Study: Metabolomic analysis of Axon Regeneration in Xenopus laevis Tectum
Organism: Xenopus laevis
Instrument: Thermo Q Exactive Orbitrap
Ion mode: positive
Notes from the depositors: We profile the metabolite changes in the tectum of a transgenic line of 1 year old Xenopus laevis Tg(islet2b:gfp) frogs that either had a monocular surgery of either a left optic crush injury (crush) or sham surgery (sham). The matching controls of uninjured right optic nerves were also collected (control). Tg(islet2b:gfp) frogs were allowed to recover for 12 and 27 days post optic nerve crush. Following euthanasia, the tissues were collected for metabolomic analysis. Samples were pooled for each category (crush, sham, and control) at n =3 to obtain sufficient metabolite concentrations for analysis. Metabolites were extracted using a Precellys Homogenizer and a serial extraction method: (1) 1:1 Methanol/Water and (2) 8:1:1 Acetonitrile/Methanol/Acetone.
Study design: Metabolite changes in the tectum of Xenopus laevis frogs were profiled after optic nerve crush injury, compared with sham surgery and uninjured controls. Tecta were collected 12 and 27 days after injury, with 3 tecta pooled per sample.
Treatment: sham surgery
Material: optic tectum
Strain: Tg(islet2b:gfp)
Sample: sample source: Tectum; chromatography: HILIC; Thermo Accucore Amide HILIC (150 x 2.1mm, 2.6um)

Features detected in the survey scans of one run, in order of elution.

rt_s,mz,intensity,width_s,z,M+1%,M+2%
53,349.182,6.1e5,4,-,-,-
53,220.090,5.9e5,4,1,15,-
53,443.333,5.9e5,4,-,-,-
53,321.130,5.7e5,4,-,-,-
53,146.980,5.6e5,4,-,-,-
53,340.320,5.6e5,4,1,24,-
53,300.201,5.6e5,4,-,-,-
53,482.404,5.6e5,4,1,25,-
53,493.312,5.6e5,4,1,21,-
53,532.383,5.6e5,4,-,-,-
53,228.268,5.6e5,4,-,-,-
53,318.279,5.6e5,4,1,21,-
53,123.079,5.3e5,4,-,-,-
53,641.365,5.3e5,4,-,-,-
53,326.377,5.3e5,4,1,23,-
53,399.250,5.3e5,4,1,18,-
53,438.378,5.3e5,4,1,24,-
53,312.289,5.2e5,4,1,18,-
53,133.076,5.2e5,4,1,10,-
53,344.227,5.2e5,4,-,-,-
53,314.305,5.0e5,4,1,27,-
53,453.209,5.0e5,4,-,-,-
53,566.344,4.8e5,4,1,34,-
53,296.294,4.6e5,4,-,-,-
53,488.357,4.6e5,4,-,-,-
53,537.339,4.5e5,4,1,21,-
53,273.167,4.4e5,4,-,-,-
53,526.430,4.4e5,4,1,27,-
53,270.279,4.3e5,4,-,-,-
53,543.247,4.3e5,4,1,24,33
53,368.351,4.3e5,4,-,-,-
53,277.113,4.3e5,4,-,-,-
53,487.359,4.3e5,4,-,-,-
53,476.305,4.2e5,4,-,-,-
53,527.274,4.2e5,4,1,24,25
53,393.208,4.2e5,4,-,-,-
53,468.389,4.2e5,4,1,24,-
53,675.326,4.2e5,4,-,-,-
53,477.343,4.1e5,4,-,-,-
53,141.138,4.1e5,4,-,-,-
53,394.352,4.0e5,4,1,27,-
53,111.092,4.0e5,4,-,-,-
53,680.479,4.0e5,4,1,44,-
53,414.214,4.0e5,4,-,-,-
53,132.003,3.9e5,4,-,-,-
53,356.315,3.8e5,4,-,-,-
53,509.287,3.8e5,4,-,-,-
53,685.391,3.8e5,4,-,-,-
53,179.063,3.8e5,4,-,-,-
53,410.347,3.8e5,4,1,20,-
53,208.118,3.7e5,4,-,-,-
53,129.139,3.7e5,5,-,-,-
53,160.133,3.7e5,4,-,-,-
53,522.318,3.7e5,4,1,29,-
53,81.988,3.7e5,4,-,-,-
53,101.108,3.6e5,4,-,-,-
53,454.373,3.6e5,4,1,19,-
53,516.294,3.6e5,4,1,36,-
53,449.286,3.5e5,4,-,-,-
53,429.318,3.5e5,4,-,-,-
53,415.302,3.5e5,4,-,-,-
53,719.352,3.5e5,4,-,-,-
53,277.104,3.5e5,4,-,-,-
53,497.235,3.4e5,4,-,-,-
53,437.235,3.4e5,4,-,-,-
53,659.582,3.3e5,4,1,38,-
53,219.095,3.3e5,4,-,-,-
53,348.325,3.3e5,4,1,25,24
53,512.415,3.3e5,4,1,34,-
53,473.344,3.3e5,4,-,-,-
53,100.112,3.3e5,4,-,-,-
53,547.359,3.2e5,4,1,8,-
53,139.123,3.2e5,4,-,-,-
53,461.347,3.2e5,4,-,-,-
53,121.974,3.1e5,4,-,-,-
53,503.333,3.1e5,4,1,37,-
53,424.362,3.0e5,4,1,27,-
53,581.365,3.0e5,4,1,32,-
53,188.164,3.0e5,4,-,-,-
53,125.107,3.0e5,4,-,-,-
53,459.328,3.0e5,4,1,25,-
53,268.211,2.9e5,4,-,-,-
53,483.247,2.9e5,4,1,41,33
53,465.260,2.8e5,4,-,-,-
53,150.128,2.8e5,4,-,-,-
53,473.263,2.8e5,4,1,28,-
53,396.331,2.8e5,4,-,-,-
53,498.399,2.8e5,4,1,27,-
53,520.332,2.8e5,4,1,27,-
53,571.299,2.7e5,4,-,-,-
53,399.307,2.7e5,4,-,-,-
53,380.336,2.7e5,4,-,-,-
53,540.373,2.6e5,4,1,39,-
53,202.180,2.6e5,4,-,-,-
53,401.286,2.6e5,4,-,-,-
53,518.310,2.6e5,4,1,20,-
53,242.284,2.5e5,4,-,-,-
53,570.456,2.5e5,4,1,17,-
53,90.977,2.5e5,4,-,-,-
53,440.357,2.5e5,4,1,14,-
53,366.291,2.5e5,4,-,-,-
53,526.357,2.5e5,4,1,37,-
53,366.321,2.5e5,4,1,9,-
53,195.122,2.5e5,4,-,-,-
53,174.149,2.4e5,4,-,-,-
53,541.261,2.4e5,5,-,-,-
53,434.312,2.4e5,4,1,20,-
53,140.068,2.4e5,6,-,-,-
53,313.321,2.3e5,4,-,-,-
53,729.417,2.3e5,4,-,-,-
53,305.167,2.3e5,4,-,-,-
53,591.386,2.3e5,4,-,-,-
53,114.066,2.3e5,5,-,-,-
53,519.328,2.3e5,4,-,-,-
53,193.181,2.3e5,5,-,-,-
53,625.391,2.2e5,4,-,-,-
53,763.378,2.2e5,5,-,-,-
53,173.107,2.2e5,4,-,-,-
53,531.386,2.2e5,4,-,-,-
53,122.096,2.2e5,4,-,-,-
53,127.123,2.2e5,4,-,-,-
53,136.112,2.2e5,4,-,-,-
53,499.221,2.2e5,5,-,-,-
53,556.441,2.2e5,4,1,19,-
53,615.326,2.1e5,4,1,43,-
53,370.367,2.1e5,4,-,-,-
53,368.424,2.1e5,4,-,-,-
53,285.290,2.1e5,4,-,-,-
53,108.081,2.1e5,4,-,-,-
53,489.318,2.1e5,4,-,-,-
53,106.065,2.1e5,5,-,-,-
53,445.312,2.0e5,4,-,-,-
53,338.260,2.0e5,4,-,-,-
53,121.016,2.0e5,4,-,-,-
53,444.330,2.0e5,4,-,-,-
53,285.327,2.0e5,7,-,-,-
53,483.164,2.0e5,4,-,-,-
53,330.315,1.9e5,5,-,-,-
53,429.372,1.9e5,4,1,29,-
53,251.185,1.9e5,4,-,-,-
53,533.344,1.9e5,4,-,-,-
53,302.284,1.8e5,4,-,-,-
53,542.425,1.8e5,4,1,22,-
53,172.169,1.8e5,6,-,-,-
53,449.347,1.8e5,4,-,-,-
53,677.323,1.8e5,4,-,-,-
53,215.125,1.7e5,4,-,-,-
53,158.154,1.7e5,4,-,-,-
53,114.128,1.7e5,3,-,-,-
53,415.210,1.7e5,4,1,21,-
53,659.352,1.7e5,4,-,-,-
53,240.967,1.7e5,6,-,-,-
53,462.349,1.7e5,4,-,-,-
53,165.138,1.7e5,4,-,-,-
53,186.185,1.7e5,6,-,-,-
53,374.341,1.7e5,4,-,-,-
53,459.307,1.7e5,5,-,-,-
53,212.149,1.7e5,4,-,-,-
53,299.305,1.7e5,4,-,-,-
53,517.370,1.7e5,4,-,-,-
53,405.260,1.7e5,4,-,-,-
53,371.092,1.7e5,5,-,-,-
53,527.310,1.7e5,4,-,-,-
53,484.383,1.6e5,4,1,26,-
53,148.133,1.6e5,6,-,-,-
53,169.133,1.6e5,6,-,-,-
53,137.046,1.6e5,4,-,-,-
53,611.374,1.6e5,4,-,-,-
53,621.439,1.6e5,4,-,-,-
53,475.302,1.6e5,4,-,-,-
53,577.413,1.6e5,4,-,-,-
53,481.261,1.5e5,4,-,-,-
53,545.328,1.5e5,6,-,-,-
53,272.294,1.5e5,4,-,-,-
53,698.534,1.5e5,4,1,52,-
53,867.524,1.5e5,4,1,78,-
53,503.354,1.5e5,4,-,-,-
53,577.370,1.5e5,4,-,-,-
53,270.315,1.5e5,4,-,-,-
53,561.303,1.5e5,6,-,-,-
53,245.110,1.5e5,4,-,-,-
53,385.292,1.4e5,4,-,-,-
53,258.278,1.4e5,4,-,-,-
53,242.247,1.4e5,3,-,-,-
53,721.505,1.4e5,8,1,30,-
53,120.081,1.4e5,13,-,-,-
53,228.232,1.4e5,5,-,-,-
53,169.170,1.4e5,6,-,-,-
53,500.300,1.4e5,4,-,-,-
53,371.276,1.4e5,4,-,-,-
53,308.027,1.4e5,4,-,-,-
53,254.284,1.4e5,4,-,-,-
53,614.482,1.4e5,4,-,-,-
53,431.276,1.4e5,4,-,-,-
53,164.040,1.4e5,4,-,-,-
53,809.482,1.4e5,4,1,41,-
53,172.133,1.4e5,7,-,-,-
53,352.305,1.3e5,4,-,-,-
53,200.201,1.3e5,13,-,-,-
53,505.313,1.3e5,7,-,-,-
53,452.321,1.3e5,4,-,-,-
53,155.154,1.3e5,6,-,-,-
53,271.274,1.3e5,4,-,-,-
53,752.514,1.3e5,4,-,-,-
53,312.362,1.3e5,4,-,-,-
53,600.467,1.3e5,4,-,-,-
53,116.143,1.2e5,9,-,-,-
53,656.393,1.2e5,4,-,-,-
53,439.221,1.2e5,4,-,-,-
53,563.354,1.2e5,7,-,-,-
53,528.409,1.2e5,4,-,-,-
53,172.979,1.2e5,4,-,-,-
53,106.086,1.1e5,4,-,-,-
53,106.040,1.1e5,7,-,-,-
53,213.138,1.1e5,4,-,-,-
53,387.086,1.1e5,4,-,-,-
53,71.082,1.1e5,4,-,-,-
53,400.305,1.1e5,4,-,-,-
53,531.313,1.1e5,5,-,-,-
53,367.104,1.1e5,4,-,-,-
53,376.258,1.1e5,4,-,-,-
53,136.062,1.1e5,4,-,-,-
53,525.287,1.1e5,4,-,-,-
53,452.394,1.1e5,4,-,-,-
53,575.411,1.1e5,4,-,-,-
53,507.328,1.1e5,6,-,-,-
53,585.287,1.1e5,4,-,-,-
53,669.417,1.0e5,4,-,-,-
53,239.148,1.0e5,3,-,-,-
53,228.195,1.0e5,7,-,-,-
53,156.042,1.0e5,4,-,-,-
53,277.082,1.0e5,4,-,-,-
53,703.378,9.9e4,4,-,-,-
53,342.101,9.9e4,12,-,-,-
53,547.380,9.6e4,5,-,-,-
53,548.299,9.5e4,4,-,-,-
53,244.227,9.4e4,4,-,-,-
53,376.357,9.4e4,7,-,-,-
53,947.778,9.2e4,4,-,-,-
53,224.185,9.1e4,3,-,-,-
53,489.339,9.0e4,5,-,-,-
53,252.144,9.0e4,4,-,-,-
53,713.443,8.6e4,7,-,-,-
53,561.396,8.5e4,5,-,-,-
65,263.089,1.3e6,4,1,18,-
65,119.118,1.3e6,4,-,-,-
65,305.157,1.3e6,4,-,-,-
65,261.131,1.2e6,4,-,-,-
65,204.059,1.1e6,4,-,-,-
65,179.064,1.1e6,4,-,-,-
65,153.139,1.1e6,4,-,-,-
65,299.121,1.1e6,4,1,15,-
65,398.241,1.1e6,4,-,-,-
65,116.107,1.1e6,4,-,-,-
65,217.104,1.1e6,4,-,-,-
65,118.086,1.1e6,4,-,-,-
65,132.102,9.9e5,4,-,-,-
65,346.310,9.2e5,4,1,26,-
65,273.167,9.2e5,4,-,-,-
65,90.977,9.1e5,4,-,-,-
65,353.145,8.9e5,4,1,28,-
65,437.193,8.8e5,4,-,-,-
65,460.268,8.7e5,4,1,33,-
65,365.157,8.4e5,4,-,-,-
65,327.073,8.3e5,4,1,12,-
65,228.268,8.3e5,4,-,-,-
65,421.317,8.0e5,4,1,23,-
65,173.107,7.9e5,4,-,-,-
65,443.334,7.7e5,4,1,17,-
65,349.183,7.5e5,4,-,-,-
65,340.321,7.2e5,4,-,-,-
65,597.339,7.2e5,4,-,-,-
65,553.313,7.0e5,4,-,-,-
65,321.131,6.9e5,4,-,-,-
65,487.360,6.6e5,4,-,-,-
65,641.365,6.6e5,4,-,-,-
65,139.123,6.5e5,4,-,-,-
65,141.139,6.4e5,4,-,-,-
65,219.095,6.3e5,4,-,-,-
65,132.003,6.3e5,4,-,-,-
65,368.352,6.3e5,4,-,-,-
65,526.430,6.3e5,4,1,24,-
65,415.302,6.2e5,4,-,-,-
65,631.300,6.2e5,4,-,-,-
65,409.183,6.1e5,4,-,-,-
65,326.378,6.0e5,4,-,-,-
65,482.404,6.0e5,4,1,26,-
65,268.211,6.0e5,4,-,-,-
65,399.250,5.9e5,4,-,-,-
65,388.253,5.8e5,4,-,-,-
65,344.227,5.8e5,4,-,-,-
65,547.360,5.8e5,4,-,-,-
65,459.328,5.7e5,4,-,-,-
65,587.274,5.7e5,4,-,-,-
65,277.114,5.6e5,4,-,-,-
65,414.215,5.6e5,4,-,-,-
65,570.457,5.6e5,4,1,27,-
65,300.201,5.6e5,4,-,-,-
65,314.305,5.5e5,4,-,-,-
65,318.279,5.5e5,4,-,-,-
65,277.105,5.5e5,4,-,-,-
65,111.092,5.4e5,4,-,-,-
65,473.344,5.4e5,4,-,-,-
65,454.373,5.3e5,4,1,24,-
65,438.378,5.3e5,4,1,27,-
65,296.294,5.3e5,4,-,-,-
65,81.045,5.2e5,4,-,-,-
65,125.107,5.2e5,4,-,-,-
65,270.279,5.0e5,4,-,-,-
65,123.079,5.0e5,4,-,-,-
65,576.409,5.0e5,4,-,-,-
65,453.209,5.0e5,4,-,-,-
65,429.318,4.9e5,4,-,-,-
65,356.315,4.9e5,4,-,-,-
65,503.334,4.9e5,4,1,27,-
65,493.313,4.9e5,4,-,-,-
65,121.975,4.8e5,4,-,-,-
65,532.383,4.8e5,4,1,31,-
65,312.289,4.6e5,4,-,-,-
65,498.399,4.6e5,4,1,29,-
65,512.415,4.5e5,4,1,24,-
65,208.118,4.5e5,4,-,-,-
65,432.280,4.4e5,4,-,-,-
65,519.329,4.4e5,4,-,-,-
65,468.389,4.4e5,4,1,24,-
65,477.343,4.3e5,4,-,-,-
65,591.386,4.3e5,4,-,-,-
65,685.392,4.3e5,4,-,-,-
65,531.386,4.3e5,4,-,-,-
65,488.357,4.3e5,4,1,23,-
65,440.357,4.2e5,4,-,-,-
65,242.284,4.2e5,4,-,-,-
65,202.180,4.2e5,4,-,-,-
65,542.425,4.1e5,4,1,37,-
65,393.209,4.1e5,4,-,-,-
65,410.347,4.1e5,4,-,-,-
65,620.435,4.0e5,4,-,-,-
65,509.287,4.0e5,4,-,-,-
65,543.248,4.0e5,4,1,29,33
65,394.352,4.0e5,4,-,-,-
65,399.308,3.9e5,4,-,-,-
65,475.303,3.9e5,4,-,-,-
65,150.128,3.9e5,4,-,-,-
65,563.355,3.9e5,4,1,56,-
65,556.441,3.8e5,4,1,32,-
65,476.306,3.8e5,4,-,-,-
65,517.370,3.7e5,4,-,-,-
65,479.358,3.7e5,4,-,-,-
65,424.363,3.7e5,4,-,-,-
65,396.331,3.7e5,4,-,-,-
65,445.313,3.7e5,4,1,2,-
65,537.339,3.6e5,4,1,30,-
65,401.287,3.6e5,4,-,-,-
65,348.326,3.6e5,4,-,-,-
65,164.040,3.6e5,4,-,-,-
65,719.352,3.6e5,4,-,-,-
65,497.235,3.6e5,4,-,-,-
65,610.371,3.5e5,4,1,33,34
65,528.410,3.5e5,4,-,-,-
65,566.345,3.5e5,4,1,37,34
65,195.123,3.4e5,4,-,-,-
65,675.326,3.4e5,4,-,-,-
65,516.295,3.4e5,4,-,-,-
65,635.413,3.4e5,4,-,-,-
65,505.313,3.4e5,4,-,-,-
65,503.355,3.3e5,4,-,-,-
65,462.349,3.3e5,4,1,39,33
65,158.154,3.3e5,4,-,-,-
65,449.287,3.3e5,4,-,-,-
65,231.127,3.2e5,4,-,-,-
65,654.397,3.2e5,4,-,-,-
65,100.112,3.2e5,4,-,-,-
65,520.332,3.1e5,4,-,-,-
65,484.383,3.1e5,4,-,-,-
65,483.248,3.1e5,4,-,-,-
65,366.292,3.1e5,4,-,-,-
65,437.235,3.0e5,4,-,-,-
65,313.321,3.0e5,4,-,-,-
65,221.074,3.0e5,4,-,-,-
65,370.367,3.0e5,4,-,-,-
65,213.138,3.0e5,4,-,-,-
65,522.318,2.9e5,4,-,-,-
65,114.066,2.9e5,4,-,-,-
65,366.321,2.9e5,4,-,-,-
65,571.300,2.9e5,4,-,-,-
65,271.274,2.9e5,4,-,-,-
65,581.365,2.8e5,4,1,37,-
65,527.274,2.7e5,4,-,-,-
65,305.168,2.7e5,4,-,-,-
65,483.165,2.7e5,4,-,-,-
65,473.264,2.6e5,4,1,38,-
65,338.260,2.6e5,4,-,-,-
65,575.412,2.6e5,4,-,-,-
65,385.292,2.5e5,4,-,-,-
65,600.467,2.5e5,4,-,-,-
65,368.425,2.5e5,4,-,-,-
65,233.078,2.5e5,4,-,-,-
65,586.451,2.5e5,4,1,41,-
65,91.055,2.5e5,4,-,-,-
65,270.315,2.5e5,4,-,-,-
